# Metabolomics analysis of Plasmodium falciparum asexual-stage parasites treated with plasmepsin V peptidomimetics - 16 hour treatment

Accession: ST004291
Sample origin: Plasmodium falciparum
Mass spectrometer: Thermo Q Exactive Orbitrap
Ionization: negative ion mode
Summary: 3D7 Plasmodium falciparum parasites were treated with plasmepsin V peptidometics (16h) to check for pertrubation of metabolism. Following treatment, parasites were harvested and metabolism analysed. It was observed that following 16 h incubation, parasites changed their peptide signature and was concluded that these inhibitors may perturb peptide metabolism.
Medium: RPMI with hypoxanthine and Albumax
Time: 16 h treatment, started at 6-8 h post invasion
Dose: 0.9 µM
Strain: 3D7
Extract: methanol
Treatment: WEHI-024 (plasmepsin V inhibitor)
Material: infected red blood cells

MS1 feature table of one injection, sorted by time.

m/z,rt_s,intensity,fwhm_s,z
931.193,425,5.7e4,11,-
185.082,425,5.0e4,7,-
825.731,426,1.9e5,146,-
368.885,426,1.5e5,71,-
1098.656,426,1.3e5,127,-
838.061,426,1.2e5,12,-
663.807,426,1.1e5,28,-
694.809,426,9.7e4,11,-
813.737,426,8.1e4,18,-
695.467,426,6.6e4,13,-
944.025,426,6.0e4,15,-
641.826,426,6.0e4,24,-
560.317,427,1.0e5,27,-
855.728,427,8.4e4,9,-
966.014,427,6.9e4,6,-
878.706,427,6.7e4,19,-
188.911,427,6.7e4,12,-
453.850,428,2.7e5,90,-
716.791,428,1.0e5,22,-
188.972,428,7.0e4,7,-
130.087,428,6.8e4,6,-
919.703,428,5.3e4,7,-
389.877,429,2.9e5,156,-
844.728,429,2.5e5,126,-
705.799,429,1.0e5,9,-
886.728,430,8.4e4,28,-
736.800,430,7.3e4,11,-
655.290,430,6.1e4,10,2
599.833,430,5.6e4,5,-
792.744,430,4.8e4,7,-
1036.656,431,2.9e5,141,-
654.789,431,2.4e5,83,1
811.762,431,7.6e4,9,-
979.343,431,5.8e4,9,-
401.370,432,2.6e5,147,-
931.697,432,9.4e4,23,-
188.968,432,8.3e4,15,-
228.969,432,8.2e4,8,-
91.639,432,7.4e4,28,-
100.973,432,6.6e4,11,-
100.997,432,6.6e4,15,-
686.782,432,6.2e4,13,-
122.983,432,6.0e4,17,-
206.913,432,5.2e4,7,-
853.757,432,5.1e4,14,-
312.012,432,4.9e4,7,-
747.790,433,8.7e4,19,-
844.573,433,5.1e4,22,-
103.999,433,5.1e4,4,-
580.314,434,9.6e4,5,-
648.119,434,5.9e4,8,-
730.786,434,5.2e4,7,-
391.296,434,4.8e4,4,-
1037.155,435,5.4e4,5,-
789.782,436,5.2e4,5,-
614.803,437,7.6e4,16,-
739.763,437,6.2e4,31,-
633.297,437,5.7e4,12,-
188.962,437,5.4e4,9,-
420.878,438,8.3e4,4,-
758.774,438,6.9e4,17,-
878.213,438,5.3e4,14,-
992.689,438,5.2e4,11,-
486.856,438,5.0e4,7,-
134.061,439,6.6e4,18,-
233.155,440,5.5e4,17,-
848.597,440,5.0e4,14,-
188.957,441,8.0e4,15,-
379.889,441,4.8e4,13,-
188.911,442,7.0e4,6,-
228.894,442,6.2e4,9,-
674.487,442,5.3e4,5,-
188.907,443,8.9e4,19,-
981.656,443,5.3e4,3,-
138.020,443,5.1e4,9,-
340.203,443,4.7e4,10,-
199.007,444,1.1e5,22,-
188.973,444,7.6e4,14,-
705.799,444,7.2e4,18,-
228.976,444,6.0e4,9,-
235.170,445,9.2e4,17,-
212.075,445,6.0e4,17,-
220.147,446,7.8e4,19,-
227.202,446,7.2e4,31,-
100.998,446,5.5e4,11,-
901.705,447,8.2e4,6,1
391.296,447,5.5e4,10,-
116.929,448,2.5e5,174,-
162.903,448,1.9e5,11,-
199.170,448,1.1e5,32,-
861.674,448,7.0e4,9,-
791.595,448,6.7e4,12,-
164.900,449,1.2e5,10,-
133.066,449,7.3e4,11,-
213.161,449,4.6e4,7,-
135.971,450,5.4e4,9,-
281.140,450,5.2e4,16,-
243.197,450,4.6e4,9,-
178.051,451,2.3e5,22,-
221.155,451,1.2e5,26,-
225.114,451,8.2e4,10,-
182.989,451,8.1e4,11,-
225.150,451,5.4e4,10,-
122.000,452,1.7e5,21,-
764.572,452,1.6e5,12,-
297.153,452,1.2e5,21,-
155.091,452,9.7e4,7,-
309.172,452,7.3e4,14,-
326.188,452,7.2e4,23,-
849.670,452,6.6e4,5,-
211.134,452,5.9e4,23,-
150.998,452,5.8e4,10,-
241.217,452,5.7e4,5,-
842.559,452,5.0e4,7,-
199.134,452,4.9e4,6,-
129.092,453,9.1e4,15,-
222.086,453,8.1e4,22,-
386.238,453,5.7e4,5,-
269.249,453,5.4e4,4,-
668.340,453,5.3e4,6,-
321.107,453,4.8e4,4,-
265.147,453,4.7e4,4,-
146.025,453,4.7e4,5,-
328.156,453,4.6e4,9,-
381.203,454,2.1e5,28,1
464.315,454,1.3e5,7,-
241.072,455,2.6e5,5,-
239.140,455,2.0e5,25,-
569.266,455,1.9e5,7,-
277.145,455,1.7e5,26,-
149.061,455,1.2e5,3,-
160.077,455,7.0e4,10,-
462.298,455,6.1e4,3,-
582.342,456,2.6e5,4,-
663.258,456,2.0e5,6,-
601.258,456,1.6e5,6,-
207.139,456,1.5e5,28,-
929.445,458,2.2e5,5,-
217.109,458,2.0e5,6,-
187.061,458,1.9e5,4,-
611.404,458,1.9e5,6,-
137.024,458,1.8e5,11,-
173.082,458,1.6e5,5,-
128.334,458,1.5e5,4,-
215.093,458,1.5e5,5,-
127.076,458,1.5e5,6,-
169.051,458,1.4e5,4,-
207.150,458,1.4e5,4,-
335.101,458,1.3e5,6,-
165.019,458,9.3e4,15,-
147.066,458,2.8e5,4,-
213.115,458,2.8e5,5,-
867.447,458,2.8e5,5,-
713.475,458,1.7e5,6,-
92.067,458,9.4e4,6,-
309.992,459,2.2e5,4,-
415.957,459,2.2e5,4,-
389.135,459,2.1e5,7,-
349.985,459,2.0e5,4,-
194.064,459,1.7e5,6,-
481.749,460,1.8e5,4,-
375.427,460,1.5e5,3,-
468.239,460,1.2e5,4,-
631.175,460,1.0e5,3,-
297.066,460,7.2e4,5,-
456.239,460,6.9e4,4,-
461.394,461,1.3e5,5,-
355.430,461,1.3e5,4,-
965.519,461,1.0e5,5,-
408.413,462,1.3e5,6,-
483.260,462,6.4e4,4,-
659.368,463,8.3e4,6,-
810.532,464,6.7e4,12,-
401.370,465,2.1e5,121,-
1098.650,465,8.0e4,8,-
875.685,466,1.6e5,45,1
873.382,466,8.4e4,7,-
874.677,466,7.7e4,10,-
91.638,466,6.6e4,7,-
303.909,467,9.5e4,6,-
122.957,467,9.3e4,8,-
772.248,467,6.4e4,8,-
336.898,468,2.2e5,99,-
296.908,468,1.7e5,105,-
339.200,468,8.7e4,9,-
724.775,468,7.5e4,13,-
1089.639,468,6.8e4,8,-
100.993,468,6.6e4,8,-
190.944,469,2.8e5,115,-
469.140,469,1.1e5,10,-
160.025,469,9.7e4,12,-
122.977,469,8.4e4,14,-
170.997,469,6.9e4,5,-
168.962,470,8.5e4,12,-
524.869,470,6.4e4,18,-
100.974,471,7.3e4,6,-
526.832,472,2.2e5,110,-
150.056,472,9.6e4,7,-
133.992,473,1.5e5,9,-
944.024,473,1.3e5,11,-
186.972,473,1.3e5,24,-
228.969,473,8.0e4,11,-
1049.989,473,6.6e4,18,-
402.872,474,1.6e5,98,-
537.833,474,1.4e5,13,-
1003.670,474,1.2e5,17,-
495.841,474,1.2e5,4,-
833.744,474,1.2e5,8,-
515.850,474,9.8e4,11,-
686.781,474,7.5e4,9,-
256.236,474,7.4e4,21,-
250.940,474,2.4e5,115,-
705.800,474,9.3e4,16,-
294.179,474,8.8e4,23,-
739.761,474,7.1e4,8,-
557.841,474,6.3e4,6,-
878.213,474,5.8e4,10,-
939.704,474,5.8e4,16,-
1071.977,474,5.7e4,13,-
568.833,475,1.8e5,22,-
167.961,475,1.4e5,108,-
233.060,475,1.2e5,15,-
188.968,475,1.1e5,7,-
873.381,475,1.1e5,19,-
188.906,475,8.8e4,5,-
381.203,475,8.0e4,15,-
780.757,475,7.3e4,8,-
348.388,476,2.6e5,120,-
308.125,476,1.4e5,17,-
100.002,476,6.6e4,5,-
453.850,477,2.3e5,114,-
613.300,477,1.3e5,5,-
643.798,477,1.3e5,14,-
325.184,477,1.2e5,106,-
379.889,477,6.9e4,8,-
847.658,477,6.3e4,32,-
610.826,478,1.1e5,6,-
838.060,478,9.7e4,9,-
683.774,478,6.9e4,8,-
188.954,479,1.3e5,15,-
738.114,479,9.4e4,14,-
769.773,479,8.9e4,13,-
314.900,480,2.6e5,123,-
462.868,480,2.3e5,115,-
431.868,480,1.7e5,35,-
188.911,480,1.5e5,10,-
560.317,480,1.1e5,13,-
228.894,480,1.1e5,10,-
100.974,480,9.6e4,10,-
811.764,480,9.1e4,3,-
864.735,480,8.9e4,10,-
826.733,480,8.5e4,17,-
654.789,481,2.4e5,116,-
732.094,481,1.8e5,10,-
507.836,481,1.4e5,73,-
719.264,481,1.0e5,13,-
710.122,481,7.4e4,9,-
860.049,482,1.1e5,16,-
122.983,482,1.1e5,16,-
972.684,482,8.7e4,6,-
772.246,482,8.3e4,13,-
91.639,482,7.6e4,32,-
144.996,482,5.2e4,17,-
188.904,483,1.2e5,5,-
970.691,483,1.1e5,19,-
217.119,483,6.5e4,23,-
185.112,483,5.4e4,30,-
1085.309,483,5.4e4,10,-
789.405,484,1.9e5,9,-
590.815,484,1.9e5,114,-
442.864,484,9.1e4,9,-
855.729,484,8.6e4,7,-
648.119,484,8.2e4,18,-
185.971,485,2.2e5,125,-
115.040,485,9.6e4,18,-
633.297,485,8.2e4,8,-
754.420,485,7.3e4,14,-
652.817,485,6.8e4,8,-
441.864,486,1.3e5,40,-
702.793,486,9.0e4,9,-
547.827,486,6.5e4,10,-
377.135,486,5.6e4,13,-
1037.156,486,4.8e4,27,-
749.765,487,1.3e5,19,-
674.799,487,1.2e5,49,-
168.962,487,9.5e4,10,-
162.967,487,4.9e4,15,-
124.972,488,1.3e5,63,-
895.369,488,7.9e4,11,-
1056.653,488,7.3e4,6,-
700.484,488,6.8e4,15,-
1142.616,488,6.6e4,7,-
188.922,489,1.6e5,106,-
228.908,489,1.3e5,15,-
122.958,489,1.1e5,14,-
100.979,489,8.8e4,8,-
792.248,489,7.3e4,7,-
928.719,489,5.9e4,23,-
1120.629,489,5.7e4,9,-
932.691,489,5.3e4,10,-
707.772,490,1.4e5,10,-
141.982,490,8.9e4,5,-
739.763,490,7.3e4,8,-
325.904,490,7.3e4,10,-
306.077,490,6.9e4,13,-
695.467,490,6.0e4,9,-
548.826,490,5.8e4,13,-
368.885,491,1.4e5,17,-
760.755,491,1.1e5,32,-
188.916,491,9.1e4,11,-
652.792,491,8.0e4,30,-
122.977,492,1.2e5,6,-
105.936,492,1.0e5,20,-
239.140,492,7.5e4,8,-
1089.638,492,7.4e4,14,-
351.094,492,7.1e4,7,-
130.087,492,6.9e4,7,-
297.153,492,6.0e4,25,-
294.938,492,5.8e4,7,-
160.025,492,5.0e4,9,-
389.877,493,2.6e5,125,-
621.817,493,1.5e5,48,-
122.951,493,1.2e5,4,-
188.954,493,1.1e5,18,-
944.025,493,9.9e4,15,-
979.345,493,6.1e4,13,-
724.774,493,5.4e4,8,-
767.416,494,1.3e5,35,-
332.013,494,1.3e5,11,-
845.729,494,8.1e4,6,-
772.747,494,7.9e4,11,-
100.002,494,7.2e4,15,-
919.699,494,6.6e4,7,-
235.170,494,5.6e4,6,-
683.818,494,5.5e4,11,-
226.049,494,1.6e5,13,-
310.031,494,1.1e5,9,-
397.985,494,9.6e4,10,-
227.167,494,6.0e4,15,-
245.130,495,2.8e5,14,-
169.098,495,1.5e5,124,-
170.997,495,8.1e4,9,-
992.689,495,5.7e4,15,-
437.978,495,5.7e4,11,-
329.113,495,5.3e4,8,-
116.929,496,2.1e5,131,-
663.807,496,1.1e5,13,-
661.452,496,7.6e4,14,-
212.075,496,6.8e4,9,-
877.709,497,2.2e5,82,-
270.038,497,1.6e5,15,-
730.787,497,8.1e4,13,-
143.070,497,7.1e4,7,-
230.936,498,2.5e5,106,-
515.850,498,9.1e4,13,-
122.986,498,7.7e4,10,-
1049.982,498,6.6e4,12,-
228.894,498,6.1e4,8,-
898.211,498,5.5e4,5,-
504.860,498,5.3e4,10,-
178.051,499,2.3e5,14,-
100.997,499,1.0e5,10,-
1098.656,500,1.4e5,51,-
473.860,500,1.3e5,7,-
1001.334,500,5.4e4,9,-
580.315,501,1.0e5,5,-
91.639,501,7.3e4,15,-
508.836,501,6.2e4,13,-
648.119,501,6.0e4,5,-
122.951,502,1.6e5,5,-
228.888,502,1.4e5,9,-
122.983,502,1.2e5,8,-
228.969,502,1.1e5,10,-
736.800,502,9.3e4,6,-
368.384,503,2.0e5,105,-
601.806,503,1.5e5,8,-
727.781,503,7.8e4,8,-
886.728,503,7.6e4,9,-
666.782,503,6.9e4,7,-
817.399,503,6.7e4,11,-
983.674,504,2.1e5,54,-
228.908,504,9.6e4,12,-
780.761,505,1.2e5,10,-
100.979,505,7.9e4,7,-
495.292,506,8.4e4,5,-
898.210,506,7.1e4,5,-
164.964,506,6.5e4,7,-
860.386,507,5.4e4,6,-
719.094,507,5.2e4,6,-
683.441,508,2.2e5,62,-
760.756,508,1.3e5,8,-
838.063,508,1.2e5,4,-
314.918,508,9.1e4,85,-
984.176,508,6.1e4,9,-
802.743,509,2.4e5,107,-
188.925,509,1.1e5,100,-
560.317,509,8.3e4,21,-
122.981,509,7.3e4,8,-
548.825,509,6.4e4,10,-
580.815,509,5.8e4,23,-
